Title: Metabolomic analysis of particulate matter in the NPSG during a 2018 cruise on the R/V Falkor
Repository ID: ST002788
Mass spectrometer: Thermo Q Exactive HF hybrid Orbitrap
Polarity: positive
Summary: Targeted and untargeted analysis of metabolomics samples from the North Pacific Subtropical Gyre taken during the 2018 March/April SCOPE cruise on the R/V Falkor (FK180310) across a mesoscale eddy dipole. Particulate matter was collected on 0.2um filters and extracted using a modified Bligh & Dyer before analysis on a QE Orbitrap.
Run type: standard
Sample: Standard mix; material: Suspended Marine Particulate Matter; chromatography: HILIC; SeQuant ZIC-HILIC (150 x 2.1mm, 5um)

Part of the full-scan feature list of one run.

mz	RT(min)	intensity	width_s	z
125.060	2.18	1.8e5	502	-
202.180	2.18	1.6e5	7	-
380.197	2.18	1.6e5	6	-
218.139	2.18	1.5e5	6	-
187.144	2.18	1.4e5	5	-
520.182	2.18	1.2e5	5	-
169.050	2.18	1.2e5	6	-
257.139	2.18	9.9e4	97	-
283.115	2.18	9.4e4	42	-
255.123	2.18	9.2e4	407	-
332.218	2.18	8.3e4	4	-
261.134	2.18	8.2e4	14	-
412.315	2.18	8.1e4	6	-
151.075	2.18	8.1e4	389	-
382.244	2.18	7.6e4	29	-
263.143	2.18	7.4e4	7	-
227.175	2.18	7.3e4	12	-
211.097	2.18	7.1e4	470	-
299.149	2.18	7.1e4	346	-
417.270	2.18	6.9e4	6	-
229.107	2.18	6.3e4	43	-
362.254	2.18	5.9e4	6	-
373.245	2.18	5.7e4	4	-
275.149	2.18	5.7e4	41	-
216.124	2.18	5.3e4	35	-
191.107	2.18	5.3e4	46	-
330.191	2.18	5.0e4	4	-
189.113	2.18	4.9e4	46	-
292.139	2.18	4.9e4	25	-
253.105	2.18	4.6e4	10	-
214.144	2.18	4.6e4	19	-
332.170	2.18	4.6e4	15	-
126.091	2.18	4.4e4	34	-
308.170	2.19	1.8e5	14	-
199.097	2.19	1.7e5	66	-
357.254	2.19	1.6e5	5	-
243.123	2.19	1.6e5	43	-
201.112	2.19	1.5e5	47	-
324.202	2.19	1.5e5	42	-
181.086	2.19	1.3e5	48	-
225.112	2.19	1.2e5	395	-
185.117	2.19	1.2e5	87	-
302.207	2.19	1.2e5	6	-
301.126	2.19	1.0e5	5	-
198.149	2.19	9.6e4	10	-
167.071	2.19	9.6e4	103	-
245.139	2.19	8.2e4	25	-
227.091	2.19	8.1e4	4	-
246.134	2.19	8.0e4	54	-
210.113	2.19	8.0e4	11	-
156.102	2.19	7.7e4	347	-
242.139	2.19	7.7e4	46	-
306.155	2.19	7.6e4	68	-
285.132	2.19	7.1e4	134	-
338.218	2.19	7.1e4	48	-
267.121	2.19	7.0e4	127	-
341.158	2.19	6.9e4	129	-
259.118	2.19	6.1e4	14	-
203.092	2.19	5.9e4	5	-
143.070	2.19	5.9e4	25	-
284.197	2.19	5.9e4	5	-
313.126	2.19	5.8e4	5	-
354.212	2.19	5.8e4	4	-
137.060	2.19	5.7e4	18	-
199.133	2.19	5.6e4	33	-
177.091	2.19	5.5e4	69	-
147.080	2.19	5.3e4	69	-
196.097	2.19	5.2e4	35	-
272.150	2.19	4.9e4	28	-
142.123	2.19	4.8e4	27	-
286.165	2.19	4.7e4	31	-
228.159	2.19	4.2e4	13	-
331.175	2.19	3.9e4	6	-
88.040	2.19	3.9e4	8	-
261.121	2.21	5.8e4	6	-
89.060	2.21	5.6e4	66	-
183.113	2.21	5.5e4	21	-
84.045	2.21	4.5e4	30	-
151.097	2.22	2.0e5	19	-
153.055	2.22	1.8e5	11	-
185.081	2.22	1.5e5	19	-
264.144	2.22	1.5e5	13	-
247.167	2.22	1.5e5	5	-
155.070	2.22	1.4e5	439	-
151.087	2.22	1.2e5	449	-
187.097	2.22	9.7e4	46	-
168.123	2.22	9.6e4	7	-
169.134	2.22	9.4e4	60	-
315.301	2.22	9.2e4	15	-
232.118	2.22	7.5e4	26	-
226.108	2.22	6.5e4	5	-
226.144	2.22	6.2e4	27	-
125.091	2.22	6.1e4	41	-
280.176	2.22	6.0e4	283	-
224.128	2.22	5.3e4	34	-
310.186	2.22	4.8e4	15	-
294.155	2.22	4.8e4	38	-
122.547	2.22	4.4e4	14	-
130.086	2.24	2.4e5	505	-
202.108	2.24	6.1e4	83	-
220.118	2.24	5.3e4	19	-
173.081	2.24	4.8e4	26	-
360.238	2.24	4.6e4	7	-
218.103	2.24	4.5e4	15	-
94.546	2.27	2.7e5	17	-
171.065	2.27	1.2e5	30	-
101.026	2.27	5.7e4	38	-
90.055	2.27	3.9e4	26	-
143.107	2.29	4.2e4	6	-
130.967	2.32	5.6e4	44	-
137.071	2.32	4.3e4	12	-
165.102	2.32	3.8e4	7	-
182.118	2.33	1.2e5	28	-
102.022	2.33	6.0e4	50	-
167.047	2.33	5.2e4	21	-
223.987	2.33	5.1e4	23	-
214.108	2.33	4.6e4	9	-
438.270	2.33	4.1e4	5	-
94.546	2.35	3.1e5	17	-
124.076	2.35	2.3e5	170	-
239.175	2.35	2.2e5	34	-
183.029	2.35	1.8e5	25	-
182.031	2.35	1.8e5	24	-
166.071	2.35	8.9e4	23	-
244.935	2.35	8.8e4	53	-
180.044	2.35	6.9e4	31	-
159.113	2.35	5.0e4	18	-
126.103	2.35	3.8e4	18	-
172.181	2.35	3.8e4	9	-
236.092	2.36	8.8e4	18	-
168.044	2.36	7.3e4	25	-
354.051	2.36	7.3e4	58	-
197.009	2.36	7.3e4	23	-
297.188	2.36	5.0e4	5	-
105.045	2.36	4.8e4	50	-
155.982	2.36	4.2e4	16	-
72.081	2.38	2.3e5	14	-
221.023	2.38	7.8e4	35	-
103.051	2.38	6.8e4	30	-
239.021	2.38	5.5e4	15	-
88.040	2.38	5.1e4	16	-
106.066	2.38	4.9e4	35	-
142.086	2.38	4.2e4	23	-
298.097	2.39	2.9e5	21	1
140.004	2.39	6.8e4	23	-
284.927	2.39	6.6e4	99	-
118.035	2.39	4.4e4	22	-
200.128	2.41	6.8e4	40	-
96.045	2.41	5.6e4	46	-
160.097	2.41	5.5e4	49	-
137.984	2.41	4.5e4	25	-
137.107	2.41	4.2e4	10	-
259.118	2.41	3.9e4	5	-
115.087	2.41	3.8e4	5	-
367.094	2.42	2.8e5	49	-
269.011	2.42	6.4e4	27	-
115.123	2.42	6.3e4	67	-
105.066	2.42	5.8e4	22	-
96.056	2.42	5.7e4	30	-
161.999	2.42	4.2e4	19	-
397.973	2.42	4.2e4	14	-
115.557	2.42	4.0e4	7	-
234.099	2.44	5.7e4	24	-
165.063	2.44	5.0e4	35	-
396.037	2.46	5.2e4	42	-
192.138	2.46	5.2e4	26	-
119.090	2.46	4.5e4	33	-
244.118	2.46	4.0e4	14	-
85.065	2.47	4.7e4	10	-
136.022	2.49	4.3e4	44	-
143.067	2.50	6.3e4	40	-
216.086	2.50	4.4e4	21	-
286.165	2.50	4.1e4	10	-
95.546	2.50	4.0e4	32	-
357.098	2.52	1.5e5	119	-
310.186	2.52	4.6e4	34	-
373.093	2.53	1.6e5	283	-
422.238	2.53	5.0e4	42	-
390.212	2.53	4.8e4	34	-
154.123	2.53	4.6e4	41	-
334.023	2.53	4.2e4	11	-
143.070	2.53	3.9e4	7	-
251.164	2.53	3.8e4	11	-
127.050	2.55	8.5e4	35	-
398.994	2.55	5.0e4	22	-
304.212	2.55	4.2e4	30	-
158.015	2.56	4.7e4	20	-
370.963	2.56	4.5e4	30	-
224.128	2.58	4.4e4	31	-
450.270	2.58	3.8e4	14	-
228.159	2.59	4.6e4	22	-
194.887	2.61	5.1e4	22	-
94.546	2.63	2.6e5	31	-
326.844	2.63	5.8e4	17	-
137.107	2.63	4.5e4	6	-
187.945	2.63	4.5e4	18	-
177.114	2.63	3.8e4	27	-
114.066	2.64	4.0e4	36	-
324.846	2.66	1.2e5	19	-
137.060	2.66	4.5e4	14	-
